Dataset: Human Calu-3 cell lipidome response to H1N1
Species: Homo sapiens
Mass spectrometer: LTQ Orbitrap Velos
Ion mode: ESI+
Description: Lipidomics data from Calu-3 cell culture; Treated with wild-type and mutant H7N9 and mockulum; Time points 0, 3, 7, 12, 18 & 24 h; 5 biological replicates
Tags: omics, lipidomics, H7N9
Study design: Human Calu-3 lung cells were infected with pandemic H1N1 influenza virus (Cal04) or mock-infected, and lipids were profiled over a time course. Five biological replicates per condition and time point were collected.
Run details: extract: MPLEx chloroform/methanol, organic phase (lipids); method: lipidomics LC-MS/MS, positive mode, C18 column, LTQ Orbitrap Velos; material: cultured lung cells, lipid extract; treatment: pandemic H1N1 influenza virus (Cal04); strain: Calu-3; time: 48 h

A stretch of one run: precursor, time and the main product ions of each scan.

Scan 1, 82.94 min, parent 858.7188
183.996 999
841.550 189
840.451 129
184.888 49
800.197 32
594.053 31
801.187 30
601.693 28
717.559 22
798.198 22
816.294 21

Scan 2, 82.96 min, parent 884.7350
184.040 999
866.531 331
867.678 317
824.641 178
825.838 115
627.554 96
852.693 84
620.628 78
827.073 76
599.832 74
797.680 71
504.439 69
571.478 66
848.872 65
849.822 63
625.530 58
478.406 57
593.597 57
601.553 55
628.674 51
528.750 49
750.617 48

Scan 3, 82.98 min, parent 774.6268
184.029 999
756.796 112
731.759 105
772.544 59
715.766 44
359.390 39
610.697 35
717.306 31
757.818 30
186.058 30
657.098 30
390.393 30
714.755 29
716.470 29
450.365 28
465.100 28
730.581 27
510.527 26
518.393 25
185.007 24
559.733 21
759.621 21

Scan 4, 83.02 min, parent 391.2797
279.085 999
148.947 837
113.067 266
261.017 209
166.931 190
373.189 49
374.135 25
331.148 20

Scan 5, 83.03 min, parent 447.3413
289.167 999
141.086 720
307.224 321
429.415 182
389.206 134
387.030 67
149.035 60
430.250 38
405.297 36
403.381 30
388.039 29
359.303 23

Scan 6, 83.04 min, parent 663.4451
495.259 999
551.320 682
607.382 188
439.197 130

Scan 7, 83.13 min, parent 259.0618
241.240 999
199.053 318
217.084 307
242.128 290
213.185 224
121.015 135
201.019 103
230.169 95
214.981 85
175.143 81
123.116 76
203.060 72
231.054 71
200.124 65
159.125 64
213.876 43
126.167 43
185.069 42
147.017 40
111.145 40
157.010 39
140.017 37

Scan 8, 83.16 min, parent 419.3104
149.021 999
360.834 317
135.078 200
318.963 156
275.968 86
135.116 73
117.068 71
359.040 71
109.100 70
224.977 65
95.084 63
401.262 57
265.243 44
283.353 42
147.964 39
310.791 37
174.158 36
137.998 36
120.850 35
194.829 35

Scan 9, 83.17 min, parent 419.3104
275.061 999
127.056 389
401.256 267
293.150 253
148.940 153
358.936 150
402.271 140
361.119 94
410.502 61
383.207 33
261.132 25
360.167 23
113.048 22

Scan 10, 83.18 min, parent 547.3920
305.134 999
133.084 117
193.010 114
263.015 96
292.230 42
547.391 34
224.973 33
467.211 29
291.009 28
109.100 27
207.960 24
121.063 24
120.994 23
248.206 22
177.110 22
179.024 22
111.116 20

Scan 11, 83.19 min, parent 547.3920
305.113 999
435.255 468
530.427 396
323.090 205
529.527 199
487.115 113
489.240 103
417.117 87
488.279 47
531.254 26
365.220 26
193.090 25
538.072 23
473.403 23
503.428 21
490.257 20

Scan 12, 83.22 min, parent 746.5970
183.961 999
605.667 358
729.489 228
547.346 220
728.509 136
686.400 106
727.764 50
703.457 43
700.544 35
710.332 35
737.152 33
688.928 29
711.423 29
683.399 28
503.271 28
640.116 24
688.037 23
661.492 23
605.016 20

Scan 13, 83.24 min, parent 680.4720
663.498 999
662.555 830
624.468 425
620.306 415
622.320 209
621.292 195
661.824 123
595.242 114
606.556 108
636.538 107
645.408 99
635.330 93
625.121 87
670.808 78
623.531 70
579.924 69
397.254 68
644.454 63
480.034 61
583.355 57
604.389 55
535.384 55

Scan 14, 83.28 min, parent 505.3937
487.339 999
488.403 597
445.103 513
497.054 358
447.194 280
446.096 141
411.280 120
469.374 116
437.761 97
448.357 89
461.206 86
347.254 78
489.468 77
459.358 76
403.323 71
443.410 69
496.298 68
420.343 68
473.412 67
363.137 62
431.219 58
463.268 56

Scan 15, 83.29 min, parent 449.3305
431.344 999
389.188 584
432.181 438
391.090 419
413.479 149
390.037 125
405.295 117
349.911 102
141.186 102
361.347 101
290.255 100
406.106 98
179.010 93
344.984 79
404.109 76
142.130 75
408.473 73
241.171 67
265.293 64
364.202 59
127.049 57
433.289 54

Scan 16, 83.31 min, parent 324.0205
263.982 999
265.005 473
305.212 175
306.242 149
307.189 87
266.019 42
278.344 41
268.212 37

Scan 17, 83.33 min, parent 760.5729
183.990 999
743.470 210
742.581 198
547.444 171
702.352 170
700.460 104
505.226 83
619.763 73
281.059 64
503.297 62
703.128 60
283.104 59
701.267 52
717.503 49
744.394 40
476.048 37
504.181 36
566.428 35
431.157 35
725.518 34
752.103 32
430.187 31

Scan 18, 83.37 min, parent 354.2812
103.067 999
175.098 775
337.174 599
336.255 435
294.224 183
296.188 93
308.290 51
318.149 42
291.207 39
222.225 38
192.137 36
260.280 33
312.140 33
259.112 30
276.320 26
267.155 25
319.233 23
220.180 23
281.122 23
262.264 22
295.141 22
310.051 21

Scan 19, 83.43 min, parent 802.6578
183.999 999
784.879 352
742.502 146
744.590 80
784.006 79
715.630 70
185.092 63
768.615 61
574.291 45
510.619 38
759.319 37
548.453 35
644.592 34
572.792 34
728.420 32
424.453 30
690.013 29
773.026 26
455.289 26
454.251 25
757.107 25
546.620 25

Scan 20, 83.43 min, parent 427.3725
111.043 999
129.053 578
101.058 574
300.951 66
147.063 56
203.125 50
334.077 49
295.149 48
269.205 48
185.113 48
312.917 47
234.110 38
353.190 36
121.100 35
95.085 34
207.970 32
139.110 31
308.919 31
181.080 30
151.146 29
409.107 29
121.027 29

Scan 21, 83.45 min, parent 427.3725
269.173 999
287.264 246
409.297 129
128.998 120
366.982 120
315.198 95
410.256 76
111.016 41
185.128 36
369.040 36
297.255 31
368.135 27
418.405 27

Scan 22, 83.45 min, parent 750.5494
184.071 999
400.992 292
185.074 182
398.990 156
399.991 128
186.075 56
387.286 47
316.899 47
361.276 22
314.897 21

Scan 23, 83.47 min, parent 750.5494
184.021 999
692.759 934
733.732 931
732.702 888
732.024 814
387.195 729
691.970 638
364.268 560
690.089 534
361.416 413
691.022 302
693.463 274
707.593 256
390.425 252
665.518 251
706.179 250
708.551 245
585.137 196
537.518 177
663.668 175
715.646 171
185.153 158

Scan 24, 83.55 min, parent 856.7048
184.048 999
838.236 83
797.605 66
839.010 49
771.568 41
839.723 37
592.673 30
798.991 28
769.578 25
812.628 24
796.323 23
600.745 22

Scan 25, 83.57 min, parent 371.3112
195.033 999
111.043 953
129.053 930
101.058 388
285.006 261
133.084 217
285.903 216
116.967 212
268.260 153
147.062 145
355.065 133
104.991 122
106.085 102
329.081 87
268.945 82
310.993 78
303.917 71
328.898 56
95.085 55
239.123 53
266.995 52
310.282 52

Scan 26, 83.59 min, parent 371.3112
259.079 999
355.069 314
241.025 268
146.979 215
128.962 202
353.181 137
354.239 68
310.957 54
329.069 37
268.290 34
110.972 34
313.171 29
325.211 23
362.427 22
289.108 20

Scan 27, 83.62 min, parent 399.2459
199.070 999
314.897 625
315.898 378
111.043 274
312.881 272
143.008 232
213.052 172
313.883 165
129.053 150
101.095 148
299.158 142
98.983 138
101.058 125
325.158 79
124.998 71
381.308 61
95.084 54
296.291 52
195.096 46
224.978 40
109.100 38
267.117 36

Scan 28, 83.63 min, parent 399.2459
299.116 999
198.977 148
255.228 115
381.262 86
339.132 58
273.203 49
341.202 31
353.286 27
382.156 21
356.920 20

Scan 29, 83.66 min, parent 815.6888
184.049 999
797.680 473
798.507 253
755.677 166
559.362 154
771.979 102
753.684 92
743.267 87
794.503 73
657.119 73
779.077 65
669.623 65
783.861 59
713.285 58
730.431 58
499.500 50
496.106 47
787.946 45
806.184 44
451.283 44
772.702 41
756.621 41

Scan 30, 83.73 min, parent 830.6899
183.991 999
812.599 120
770.341 37
773.001 37
813.595 30
575.026 29
744.827 28
798.470 26
794.546 25
748.391 24
647.691 24
185.066 21
759.081 21
614.666 20
